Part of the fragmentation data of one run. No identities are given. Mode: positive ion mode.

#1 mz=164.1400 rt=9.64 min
107.072,172|118.061,81|119.069,194|120.077,197|121.089,144|133.080,162|134.097,422|135.104,1000|136.110,294|137.115,112|137.945,72|148.058,69|148.110,375|149.117,250

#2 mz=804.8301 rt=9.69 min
158.959,154|192.947,177|226.953,1000|227.952,151|242.916,157|349.227,167|362.928,331|368.896,197|369.060,141|379.917,174|393.304,174|396.892,144|428.099,138|430.924,187|431.925,154|466.529,144|498.902,489|530.919,216|542.941,138|634.862,148|738.996,138|802.789,148

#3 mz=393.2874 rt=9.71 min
114.088,898|123.939,746|149.027,932|152.081,559|160.106,780|174.938,780|188.987,848|189.039,898|226.947,797|255.028,678|280.231,390|304.309,1000|327.215,678|362.180,746|391.194,983|391.266,475

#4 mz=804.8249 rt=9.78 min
153.002,227|158.963,546|200.946,195|226.952,1000|228.954,153|266.004,179|270.977,144|294.939,156|332.924,144|362.923,310|363.913,179|420.899,144|430.923,457|432.923,153|465.219,176|466.540,323|467.519,150|469.929,147|566.898,172|689.585,147|702.858,179|770.857,172

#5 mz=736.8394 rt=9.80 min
158.968,109|197.975,129|216.930,119|226.952,1000|227.953,111|243.946,143|285.925,117|304.112,109|362.926,377|363.934,168|394.882,135|395.899,139|430.910,227|432.903,115|466.523,256|566.901,197|572.924,100|598.849,100|599.877,102|634.883,244|640.836,102|703.881,115

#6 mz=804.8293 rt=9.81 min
158.966,381|226.953,1000|294.935,148|336.953,148|362.925,281|394.886,148|404.913,200|464.174,168|472.901,203|490.897,161|530.851,174|533.217,165|538.912,168|566.882,155|582.448,158|634.875,152|651.897,145|702.881,245|737.069,181|747.812,158|770.851,187|775.338,181

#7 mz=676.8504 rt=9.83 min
109.141,154|129.989,218|200.954,577|216.994,221|226.949,407|266.965,186|336.927,1000|336.982,208|338.918,157|362.927,176|379.907,218|393.301,170|401.936,192|404.916,631|413.259,167|469.925,199|472.905,615|473.834,167|512.939,154|540.895,619|646.010,163|652.008,154

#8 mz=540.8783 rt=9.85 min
129.987,88|135.006,75|158.963,79|174.954,96|183.121,96|200.859,96|200.953,1000|201.958,90|202.957,83|202.988,77|221.115,107|226.947,152|239.157,91|242.924,90|282.325,95|336.858,77|339.149,75|356.244,83|405.251,88|475.329,85|497.264,95|539.320,72

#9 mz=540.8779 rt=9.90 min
90.979,139|129.980,87|132.983,91|173.082,85|184.973,82|194.054,94|198.979,84|200.952,1000|201.960,101|226.953,349|227.962,84|243.942,123|243.973,80|244.975,96|265.959,125|269.861,82|290.312,89|297.247,87|338.932,78|351.213,91|398.857,87|538.588,78

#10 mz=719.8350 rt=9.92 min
139.887,249|158.966,200|174.957,183|175.960,151|184.891,174|200.950,271|226.953,1000|227.951,189|237.102,151|242.933,151|243.941,483|336.928,149|362.928,529|379.107,149|379.930,157|380.833,157|430.910,214|446.896,237|455.309,174|459.267,146|527.824,151|666.868,189

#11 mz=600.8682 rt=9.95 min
158.963,188|226.952,1000|227.949,113|263.120,115|265.962,75|294.939,181|326.171,82|327.225,95|327.917,75|336.931,112|362.927,408|379.914,166|394.877,99|416.980,99|430.914,124|432.149,121|463.187,93|463.333,104|498.918,124|499.905,86|566.817,115|566.873,128

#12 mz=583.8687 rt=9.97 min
106.950,128|107.969,102|158.965,297|159.968,106|164.924,106|166.921,110|174.943,112|175.956,126|193.088,106|216.991,108|226.866,163|226.951,1000|242.923,224|243.934,269|244.978,104|264.929,134|265.962,177|307.113,136|310.927,110|331.241,96|455.237,102|517.826,110

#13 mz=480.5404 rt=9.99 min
129.995,81|158.960,88|175.997,51|185.170,72|191.027,84|209.080,53|217.110,51|226.952,75|230.926,51|238.117,62|242.287,75|256.295,84|273.031,91|323.251,59|339.176,89|347.176,59|349.100,72|433.273,64|457.366,99|478.311,49|478.533,56|480.543,1000

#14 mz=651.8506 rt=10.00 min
107.967,115|135.001,127|136.046,120|158.969,115|159.970,132|170.961,134|200.951,132|226.949,1000|227.955,129|242.933,215|243.940,219|253.108,120|263.122,113|270.976,173|284.246,143|290.172,120|311.937,143|346.035,125|378.918,171|391.974,134|471.415,169|624.827,139

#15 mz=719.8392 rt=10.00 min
158.961,130|174.942,141|198.069,135|200.951,149|226.952,1000|242.870,159|243.947,199|292.186,127|308.845,172|310.925,212|311.934,127|336.917,233|362.934,255|378.914,156|383.275,149|394.903,151|430.910,164|447.908,231|448.897,135|599.849,125|600.415,127|634.846,127

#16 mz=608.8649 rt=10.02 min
158.966,117|200.953,703|226.951,756|242.924,127|265.963,206|266.965,100|331.149,113|336.925,1000|337.931,98|338.930,98|357.245,127|362.920,125|363.923,121|378.923,130|401.914,115|402.876,104|404.910,210|406.969,132|431.072,98|447.901,134|515.893,110|541.887,138

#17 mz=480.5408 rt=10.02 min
181.081,70|192.916,69|200.948,55|214.254,53|242.277,49|271.330,60|277.177,45|324.174,53|329.232,42|343.223,61|345.158,63|350.969,46|351.405,42|362.952,59|365.200,70|380.245,43|409.244,62|413.256,98|420.824,46|470.072,44|478.548,42|480.547,1000

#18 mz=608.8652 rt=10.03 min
80.042,117|158.966,238|200.952,1000|200.993,117|216.920,115|226.950,367|227.955,113|228.948,134|232.891,127|241.007,117|242.926,138|265.959,129|294.935,171|336.927,823|393.248,113|403.944,148|404.911,710|430.915,221|435.157,117|443.927,113|453.972,131|472.903,136

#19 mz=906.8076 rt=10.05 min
221.971,121|226.954,412|227.960,181|301.209,129|321.098,114|338.108,121|362.925,684|363.930,153|411.193,106|429.901,130|430.916,1000|431.914,175|432.919,102|461.253,108|498.902,715|498.998,112|499.918,171|524.843,104|566.890,385|634.881,127|635.901,125|702.865,106

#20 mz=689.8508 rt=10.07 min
51.041,143|132.983,141|158.961,141|200.951,211|216.922,286|217.927,154|226.952,1000|242.929,141|270.974,167|284.959,177|294.935,219|298.917,135|336.926,258|337.921,133|362.922,159|404.946,164|430.911,169|472.174,141|472.916,138|540.878,138|555.207,141|687.450,156

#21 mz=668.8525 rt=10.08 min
158.964,333|226.950,1000|295.121,155|295.946,167|362.926,147|395.887,167|396.933,155|405.215,172|425.006,144|430.917,532|446.878,147|498.903,469|530.324,181|532.343,178|566.884,259|570.877,178|599.299,164|599.384,187|608.859,172|634.909,144|665.513,144|666.284,175

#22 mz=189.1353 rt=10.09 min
91.060,223|100.957,175|106.903,126|128.962,139|133.996,135|134.094,1000|135.100,111|135.990,54|146.092,133|149.118,211|150.120,145|158.092,145|159.092,96|160.113,105|172.117,172|173.112,154|174.113,169|175.116,169|189.136,69

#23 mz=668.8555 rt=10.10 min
200.951,167|226.951,1000|228.943,139|249.188,161|265.958,297|294.944,227|328.908,145|332.908,147|336.939,130|349.275,159|362.927,510|363.916,147|369.182,139|395.117,145|430.914,711|488.815,139|498.909,229|530.322,130|566.877,317|568.893,241|612.427,147|666.669,161

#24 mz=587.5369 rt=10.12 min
158.962,343|160.971,321|200.958,328|226.951,1000|247.103,321|268.943,350|268.969,350|305.190,394|314.244,328|333.970,328|362.934,496|395.014,336|401.926,358|404.914,503|435.219,372|449.939,328|453.169,321|472.021,416|540.901,598|550.857,365|585.455,336|585.489,336

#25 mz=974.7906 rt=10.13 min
226.956,590|242.930,117|270.981,101|294.936,99|336.931,176|362.928,335|395.891,113|403.930,125|430.914,1000|470.374,121|498.902,509|499.902,101|537.906,103|566.885,721|569.898,125|634.883,182|667.370,127|702.882,218|771.851,143|838.851,117|880.818,99|954.802,103

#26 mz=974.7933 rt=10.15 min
226.954,501|242.920,115|265.961,108|336.922,110|362.930,348|430.911,1000|464.330,121|469.939,146|493.318,140|494.552,98|498.894,206|499.890,110|566.883,667|567.882,96|585.494,123|634.883,180|635.885,132|702.853,289|707.266,121|771.874,178|906.817,110|910.816,100

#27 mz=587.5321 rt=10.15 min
132.987,343|158.962,430|200.947,244|226.950,1000|244.940,250|245.040,424|249.917,250|250.884,302|268.950,366|273.173,302|294.949,320|298.916,297|317.913,390|318.858,268|322.240,250|336.931,331|400.894,273|404.917,244|404.945,256|515.437,291|531.400,262|585.542,262

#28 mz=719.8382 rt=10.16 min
158.966,154|163.074,121|174.953,132|184.072,138|200.947,130|226.953,1000|227.955,154|242.935,220|265.960,125|294.938,209|294.947,145|310.930,130|325.064,123|336.929,130|338.927,121|362.921,347|378.911,231|404.921,149|446.897,163|448.935,174|472.891,218|515.803,141

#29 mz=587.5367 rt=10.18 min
158.962,73|200.956,43|202.038,64|216.913,77|226.945,175|232.071,58|235.126,47|238.961,50|243.940,46|265.967,54|268.968,57|336.931,108|338.937,53|404.919,47|436.323,62|488.840,63|497.200,49|521.344,46|554.871,55|584.471,50|584.890,62|587.542,1000

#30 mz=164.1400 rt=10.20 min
106.064,175|107.086,132|117.070,112|118.061,126|119.058,135|120.082,310|121.088,304|134.095,344|135.103,1000|136.108,172|137.108,169|146.083,195|148.109,158|149.119,396|150.123,120

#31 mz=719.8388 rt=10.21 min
159.968,158|200.952,282|211.053,155|226.951,1000|227.955,155|242.925,341|243.943,304|265.959,276|270.963,161|296.948,155|310.929,293|329.890,161|336.926,155|362.921,318|378.911,231|379.912,248|430.923,290|434.907,149|446.899,177|451.173,149|467.560,183|533.935,155

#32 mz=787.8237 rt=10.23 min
107.967,215|174.953,170|226.952,1000|232.898,194|242.930,177|243.950,323|276.175,201|362.924,524|364.932,177|378.918,385|379.919,208|405.214,170|406.967,177|413.270,208|420.883,208|430.909,295|446.904,184|472.903,601|491.288,240|650.876,285|662.922,229|671.203,188

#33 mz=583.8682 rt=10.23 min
107.967,177|158.961,237|174.939,189|197.964,181|198.858,201|201.126,221|226.953,1000|242.920,374|243.932,233|243.945,233|243.949,261|245.152,193|265.973,205|268.947,189|283.285,213|312.304,237|335.216,213|352.893,193|379.945,173|448.388,201|515.415,181|554.377,197

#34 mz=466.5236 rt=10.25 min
90.977,305|128.954,237|129.988,763|135.077,465|158.964,1000|226.953,878|229.023,130|232.093,145|242.276,153|243.276,320|265.965,198|266.192,374|329.168,397|334.254,420|349.163,343|407.166,176|409.193,343|423.147,427|423.315,237|424.331,343|427.308,259|464.343,244

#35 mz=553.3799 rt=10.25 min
129.989,139|145.956,136|158.967,443|173.081,119|197.062,163|226.951,408|263.197,218|265.950,124|268.943,129|311.295,141|312.179,181|313.181,1000|314.184,146|315.177,245|347.195,126|437.331,119|483.400,124|486.437,153|492.531,126|495.327,121|551.354,166|551.652,119

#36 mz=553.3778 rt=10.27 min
173.134,147|200.954,219|203.064,136|216.924,125|226.953,260|263.203,122|269.111,122|296.300,133|296.331,139|313.181,1000|314.193,263|315.176,213|323.305,172|329.255,144|401.297,152|405.919,152|550.335,130|550.627,224|551.330,136|551.369,175|551.466,186|553.386,463

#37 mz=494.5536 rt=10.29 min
90.978,906|158.965,906|226.953,906|235.139,859|242.283,703|268.204,609|291.195,859|292.964,969|305.213,906|306.919,703|319.806,672|363.888,640|368.981,828|379.232,562|393.234,625|424.325,656|426.776,547|453.342,625|478.536,609|492.251,594|492.406,984|492.550,1000

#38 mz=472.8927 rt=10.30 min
129.987,133|132.993,94|158.966,100|200.952,1000|201.949,112|216.921,121|226.954,369|242.918,127|270.981,200|277.162,85|320.881,94|330.185,133|332.848,81|412.333,144|431.323,83|435.346,88|469.342,106|470.218,94|470.313,104|471.194,102|471.332,108|471.371,112

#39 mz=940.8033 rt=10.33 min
90.974,147|129.983,141|158.968,135|226.953,1000|227.950,161|265.966,167|270.988,161|354.898,164|420.889,132|430.912,164|432.908,155|481.550,132|494.569,135|531.000,150|557.886,155|633.498,164|668.864,281|702.869,155|736.876,135|741.863,152|770.866,229|906.830,138

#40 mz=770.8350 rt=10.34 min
108.077,47|158.968,94|226.954,1000|227.954,95|228.961,43|263.111,45|263.139,49|264.893,42|265.963,45|294.941,239|336.924,49|362.927,432|363.928,105|430.919,519|431.918,76|498.902,75|564.802,42|566.866,59|566.903,48|637.405,49|769.044,48|770.830,54

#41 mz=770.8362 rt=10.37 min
158.966,96|226.951,1000|294.940,124|295.952,52|362.925,465|363.939,84|430.914,260|431.911,46|498.094,40|498.901,92|566.899,64

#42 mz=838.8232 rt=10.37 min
129.993,56|158.959,58|226.951,640|227.960,100|265.958,68|294.943,192|295.947,60|362.928,575|363.021,51|363.931,51|404.908,81|430.915,1000|431.919,72|432.928,110|496.856,71|498.901,182|499.908,114|505.240,59|566.887,169|696.846,52|702.840,54|770.842,61

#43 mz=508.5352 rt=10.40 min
129.987,469|135.001,433|158.960,1000|162.937,523|217.076,433|244.290,469|249.956,496|256.273,414|257.271,469|278.150,450|282.171,388|282.973,469|298.914,541|313.956,388|371.184,424|372.176,478|375.250,396|381.183,388|504.226,388|506.347,433|506.560,694|506.595,739

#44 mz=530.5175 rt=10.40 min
132.988,312|140.153,533|158.966,1000|189.055,273|191.061,403|195.101,273|200.953,559|216.923,292|218.921,260|226.952,936|227.963,526|228.957,292|260.932,325|263.133,305|270.322,364|294.934,325|298.913,331|311.289,292|362.926,292|482.384,260|495.301,312|528.268,494

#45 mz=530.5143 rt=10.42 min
90.974,142|107.966,147|158.966,388|190.090,106|199.160,135|200.167,135|200.955,101|220.924,94|226.951,1000|265.961,176|301.208,101|329.244,94|352.821,120|352.903,94|396.008,101|397.248,133|430.924,99|462.433,130|471.213,104|471.399,106|482.390,96|512.523,106

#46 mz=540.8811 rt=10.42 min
107.968,116|135.010,169|135.028,167|197.974,148|200.956,1000|201.959,151|226.950,309|230.924,126|252.877,196|265.977,148|266.984,124|279.046,167|295.153,132|326.163,153|336.930,177|404.913,134|445.346,134|493.301,132|538.319,164|538.598,134|539.252,129|539.344,148

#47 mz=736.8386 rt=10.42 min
129.992,162|158.966,324|226.954,1000|227.948,157|284.917,189|294.940,241|430.915,468|431.933,162|460.940,124|462.895,146|464.897,333|465.954,132|474.949,189|495.573,159|498.914,416|515.903,135|551.363,165|566.881,195|604.398,132|634.902,130|702.872,184|702.920,151

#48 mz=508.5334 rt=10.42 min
135.074,488|137.010,646|151.969,658|158.964,549|175.036,609|180.158,817|208.953,597|226.952,890|235.107,671|240.283,463|242.944,561|249.103,622|256.264,561|271.110,597|276.875,512|284.303,585|307.123,500|340.912,549|361.211,549|371.166,658|505.335,609|506.573,1000

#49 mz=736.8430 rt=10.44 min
135.006,114|158.967,231|226.952,1000|227.954,136|266.963,94|287.687,136|362.927,380|400.266,97|430.919,600|431.915,97|432.075,97|448.899,99|464.892,103|468.570,97|494.564,268|498.908,182|540.881,163|566.898,132|582.879,101|612.351,101|627.434,101|634.874,261

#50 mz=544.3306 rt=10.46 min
127.035,37|135.006,45|148.004,48|150.128,48|200.950,32|208.942,54|210.984,39|223.987,32|226.951,120|252.871,27|270.971,28|278.158,37|289.169,36|292.073,31|347.272,30|387.138,35|409.937,37|420.265,37|442.272,35|459.381,29|483.334,33|544.336,1000

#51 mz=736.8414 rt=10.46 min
158.967,168|226.950,1000|229.179,131|294.941,241|336.922,161|362.922,618|364.269,128|364.927,136|385.190,148|400.909,143|420.869,136|430.916,279|449.930,176|463.836,166|494.566,261|498.896,191|499.903,181|527.996,133|601.346,136|602.322,234|634.865,143|702.876,161

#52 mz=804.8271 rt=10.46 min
158.958,208|159.115,157|226.950,1000|227.979,129|259.910,132|294.936,261|353.247,127|362.927,246|364.934,145|372.939,127|393.903,129|430.912,211|431.916,129|433.290,124|530.885,124|544.351,145|563.843,162|566.881,160|596.874,142|607.388,140|702.881,137|707.397,127

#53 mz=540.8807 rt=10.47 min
129.997,82|144.931,83|158.968,103|197.976,93|200.950,1000|223.988,82|224.995,91|226.950,183|242.925,82|243.934,83|259.131,80|265.964,107|275.278,116|291.890,96|336.929,105|369.384,120|432.246,94|441.230,78|470.413,83|521.386,82|538.591,109|539.302,78

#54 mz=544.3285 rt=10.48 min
125.939,366|135.003,538|159.963,519|174.935,385|177.965,433|184.975,616|190.981,586|200.951,1000|201.953,548|210.993,394|223.998,366|226.950,442|252.875,500|268.226,366|273.147,414|297.171,683|298.909,481|318.155,366|382.287,586|523.316,596|541.825,538|542.441,616

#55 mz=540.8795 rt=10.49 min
129.988,251|134.998,98|135.052,68|142.937,64|158.965,183|159.973,91|174.953,119|196.965,80|197.977,89|200.952,1000|201.957,101|221.114,68|221.973,68|226.951,77|265.958,109|279.048,91|282.277,73|334.964,142|336.923,71|478.386,96|520.582,87|538.595,75

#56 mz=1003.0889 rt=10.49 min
158.972,44|226.953,69|362.922,61|430.921,41|494.566,1000|495.569,368|496.575,139|498.903,94|634.878,53|899.823,42

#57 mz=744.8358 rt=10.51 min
158.961,208|200.954,173|226.951,1000|235.121,271|237.143,164|265.963,243|268.970,192|294.939,192|323.969,170|336.937,287|362.933,233|381.287,173|404.919,366|430.920,350|446.912,167|469.921,306|472.904,356|498.908,214|540.894,290|540.998,186|592.099,170|681.339,177

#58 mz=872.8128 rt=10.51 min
158.968,108|216.921,107|226.952,1000|234.898,99|263.124,101|294.952,132|365.138,97|430.916,274|446.895,110|447.893,101|467.305,97|494.577,156|498.895,177|499.922,120|566.896,302|579.330,95|596.159,97|597.841,112|624.835,103|668.792,114|738.518,128|838.848,95

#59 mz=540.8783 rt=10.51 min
106.948,104|129.988,483|132.993,121|142.933,95|158.964,123|176.886,147|200.953,1000|201.953,95|219.207,104|226.950,247|226.978,134|227.968,119|243.942,136|266.960,80|268.931,110|270.982,115|339.138,87|381.114,119|402.260,125|437.200,113|459.367,84|537.628,80

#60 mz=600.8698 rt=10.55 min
90.976,97|158.961,205|189.145,95|200.955,99|226.950,1000|228.960,136|258.972,201|294.938,282|362.927,146|420.863,93|430.914,205|463.238,89|465.357,85|498.905,219|505.333,107|531.543,114|540.885,91|566.891,91|573.324,150|583.883,89|598.399,245|598.891,103

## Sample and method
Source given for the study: Scleractinia
Instrument: maXis
Preparation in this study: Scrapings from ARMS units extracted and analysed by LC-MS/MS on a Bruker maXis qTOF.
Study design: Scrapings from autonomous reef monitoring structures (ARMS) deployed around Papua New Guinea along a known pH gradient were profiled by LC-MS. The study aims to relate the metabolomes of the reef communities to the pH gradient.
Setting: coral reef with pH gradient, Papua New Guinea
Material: ARMS unit scrapings
Method: maXis qTOF LC-MS
Title: Papua New Guinea pH gradient ARMS
Accession: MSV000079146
